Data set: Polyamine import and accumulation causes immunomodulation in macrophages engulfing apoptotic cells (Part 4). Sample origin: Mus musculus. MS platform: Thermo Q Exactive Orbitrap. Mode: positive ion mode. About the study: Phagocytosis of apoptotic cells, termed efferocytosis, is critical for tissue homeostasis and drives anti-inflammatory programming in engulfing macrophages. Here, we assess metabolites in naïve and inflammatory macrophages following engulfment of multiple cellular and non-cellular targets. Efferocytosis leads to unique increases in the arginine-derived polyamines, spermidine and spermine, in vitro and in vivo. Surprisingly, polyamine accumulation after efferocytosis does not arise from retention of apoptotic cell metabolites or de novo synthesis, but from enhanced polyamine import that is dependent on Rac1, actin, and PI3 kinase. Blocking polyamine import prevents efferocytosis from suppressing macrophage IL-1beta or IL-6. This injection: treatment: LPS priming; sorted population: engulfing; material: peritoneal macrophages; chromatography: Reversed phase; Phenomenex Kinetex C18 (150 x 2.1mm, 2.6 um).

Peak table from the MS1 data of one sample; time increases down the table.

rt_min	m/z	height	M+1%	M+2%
1.05	239.106	3.8e4	-	-
1.06	196.016	5.3e4	-	-
1.07	100.012	1.6e5	-	-
1.07	185.983	1.2e5	-	-
1.07	137.987	9.1e4	-	-
1.07	232.980	7.6e4	-	-
1.07	116.053	7.1e4	-	-
1.07	215.983	6.8e4	-	-
1.07	181.992	5.3e4	-	-
1.07	156.138	5.0e4	-	-
1.07	232.997	4.3e4	-	-
1.07	86.024	4.1e4	-	-
1.07	137.082	4.0e4	-	-
1.07	487.949	3.9e4	-	-
1.07	159.963	3.6e4	-	-
1.07	102.536	1.0e6	-	-
1.07	139.982	3.0e5	-	-
1.07	111.519	2.8e5	-	-
1.07	171.005	9.9e4	-	-
1.07	465.967	9.7e4	-	-
1.07	82.023	9.5e4	-	-
1.07	162.998	9.0e4	-	-
1.07	157.988	8.9e4	-	-
1.07	191.971	7.9e4	-	-
1.07	303.883	7.5e4	-	-
1.07	79.520	4.9e4	-	-
1.07	127.544	4.9e4	-	-
1.07	105.043	4.6e4	-	-
1.07	156.077	3.8e4	-	-
1.08	104.046	4.1e4	-	-
1.09	100.059	3.5e4	-	-
1.09	97.992	1.6e6	-	-
1.09	403.967	1.6e5	-	-
1.09	149.956	5.5e4	-	-
1.09	141.978	5.4e4	-	-
1.09	114.026	4.4e4	-	-
1.09	275.888	4.3e4	-	-
1.09	123.092	4.1e4	-	-
1.09	142.061	4.1e4	-	-
1.09	131.090	3.6e4	-	-
1.09	172.028	3.6e4	-	-
1.10	94.046	4.1e5	-	-
1.10	87.056	1.4e5	-	-
1.10	389.972	1.1e5	-	-
1.10	156.966	1.1e5	-	-
1.10	176.013	7.8e4	-	-
1.10	196.039	7.4e4	-	-
1.10	180.044	6.1e4	-	-
1.10	190.993	5.9e4	-	-
1.10	236.938	5.1e4	-	-
1.10	201.018	4.9e4	-	-
1.10	130.098	4.9e4	-	-
1.10	82.066	4.3e4	-	-
1.10	486.960	4.1e4	-	-
1.10	158.972	3.9e4	-	-
1.10	139.098	3.9e4	-	-
1.10	143.011	3.8e4	-	-
1.11	103.032	7.3e4	-	-
1.11	200.991	4.7e4	-	-
1.11	112.520	4.3e4	-	-
1.11	87.045	1.1e5	-	-
1.11	227.200	6.2e4	-	-
1.11	154.086	5.5e4	-	-
1.11	91.505	5.2e4	-	-
1.11	118.032	4.6e4	-	-
1.11	128.082	4.0e4	-	-
1.12	111.541	2.1e5	-	-
1.12	178.086	3.5e4	-	-
1.13	96.056	4.1e4	-	-
1.13	81.521	1.1e6	-	-
1.14	405.964	5.2e4	-	-
1.14	124.076	4.3e4	-	-
1.15	101.079	3.2e4	-	-
1.15	365.995	4.7e4	-	-
1.15	487.949	4.4e4	-	-
1.16	128.118	4.2e4	-	-
1.17	173.117	4.5e4	-	-
1.18	119.001	3.8e4	-	-
1.19	171.993	5.0e5	-	-
1.19	143.040	2.3e5	-	-
1.19	443.985	2.2e5	-	-
1.19	123.041	1.9e5	-	-
1.19	209.153	5.6e4	-	-
1.19	104.524	4.7e4	-	-
1.19	171.034	4.2e4	-	-
1.19	478.969	3.7e4	-	-
1.19	381.985	8.6e5	12	37
1.19	342.014	2.3e5	-	-
1.19	488.998	1.3e5	-	-
1.19	145.000	6.4e4	-	-
1.19	113.035	5.9e4	-	-
1.19	100.025	4.1e4	-	-
1.19	201.972	4.1e4	-	-
1.19	135.970	3.6e4	-	-
1.20	99.056	9.5e5	-	-
1.20	100.033	2.9e5	-	-
1.20	173.030	1.4e5	-	-
1.20	204.966	8.6e4	-	-
1.20	368.993	8.4e4	-	-
1.20	216.123	6.9e4	-	-
